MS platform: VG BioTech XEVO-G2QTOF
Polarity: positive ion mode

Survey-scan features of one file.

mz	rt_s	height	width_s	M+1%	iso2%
378.359	660	1.1e2	5	-	-
637.262	661	3.6e2	4	-	-
371.253	661	2.1e2	14	-	-
311.295	661	1.1e2	9	-	-
335.204	662	3.1e2	5	-	-
367.187	662	1.6e2	3	-	-
139.986	662	1.1e2	15	-	-
653.298	663	4.7e2	3	-	-
315.256	663	3.0e2	5	-	-
245.116	663	2.8e2	3	-	-
565.152	663	2.3e2	7	-	-
255.237	663	1.5e2	7	-	-
282.244	663	2.5e2	8	-	-
251.187	663	1.9e2	7	-	-
702.539	663	1.7e2	9	-	-
590.398	663	1.5e2	7	-	-
100.075	664	2.9e2	9	-	-
189.965	664	2.2e2	6	-	-
112.086	664	1.3e2	8	-	-
182.986	666	1.3e2	7	-	-
86.080	666	1.3e2	7	-	-
654.302	666	1.2e2	8	-	-
191.963	667	1.4e2	8	-	-
184.983	668	2.7e2	9	-	-
282.272	668	2.4e2	5	-	-
236.149	668	1.5e2	5	-	-
235.182	669	2.8e2	14	-	-
293.214	669	1.4e2	11	-	-
359.223	669	1.4e2	3	-	-
349.175	670	1.5e2	6	-	-
570.454	670	1.1e2	12	-	-
203.180	670	1.5e2	11	-	-
172.154	670	1.1e2	10	-	-
226.184	671	3.3e2	6	-	-
207.160	671	2.7e2	8	-	-
335.195	671	1.8e2	7	-	-
200.163	672	3.9e2	23	-	-
279.094	672	2.3e2	9	-	-
233.079	672	1.4e2	9	-	-
189.962	672	1.3e2	7	-	-
143.118	672	1.3e2	7	-	-
228.194	674	3.5e2	5	-	-
385.274	674	1.6e2	7	-	-
600.413	674	1.5e2	12	-	-
309.230	674	1.3e2	10	-	-
209.154	674	1.1e2	6	-	-
112.017	675	2.8e2	6	-	-
198.147	675	2.0e2	4	-	-
354.397	675	1.1e2	10	-	-
199.178	676	1.4e2	8	-	-
649.431	676	1.1e2	7	-	-
391.274	676	1.1e2	6	-	-
158.115	676	2.7e2	11	-	-
136.021	676	2.0e2	23	-	-
293.202	676	1.2e2	8	-	-
297.250	677	1.4e2	6	-	-
367.180	677	1.4e2	10	-	-
153.135	678	3.0e2	8	-	-
423.300	678	1.9e2	6	-	-
251.183	678	1.7e2	3	-	-
279.233	678	1.5e2	10	-	-
140.104	678	1.3e2	11	-	-
279.090	678	1.2e2	3	-	-
184.986	678	2.4e2	8	-	-
295.225	678	2.2e2	15	-	-
236.961	678	1.9e2	5	-	-
459.304	678	1.7e2	2	-	-
353.203	678	1.7e2	7	-	-
225.167	679	3.6e2	26	-	-
235.178	679	3.4e2	14	-	-
170.093	679	2.7e2	8	-	-
599.419	679	1.3e2	6	-	-
565.124	679	1.2e2	7	-	-
281.247	679	1.2e2	9	-	-
207.157	680	2.7e2	12	-	-
525.226	680	2.4e2	7	-	-
181.123	680	2.3e2	6	-	-
100.073	680	2.2e2	6	-	-
335.196	680	2.2e2	5	-	-
70.063	680	1.8e2	7	-	-
146.986	680	1.3e2	6	-	-
353.211	680	1.3e2	17	-	-
284.912	680	1.2e2	4	-	-
171.150	682	4.7e2	14	-	-
130.155	682	2.7e2	8	-	-
200.131	682	2.2e2	6	-	-
158.122	682	2.0e2	6	-	-
565.150	682	1.9e2	36	-	-
347.182	682	1.8e2	6	-	-
381.162	682	1.5e2	6	-	-
142.094	682	1.5e2	10	-	-
200.127	682	4.4e2	18	-	-
187.128	682	3.1e2	15	-	-
129.107	684	2.4e2	12	-	-
274.141	684	2.2e2	4	-	-
182.189	684	1.4e2	15	-	-
254.158	685	2.7e2	8	-	-
648.248	685	1.7e2	3	-	-
226.175	685	1.4e2	14	-	-
365.168	685	1.3e2	12	-	-
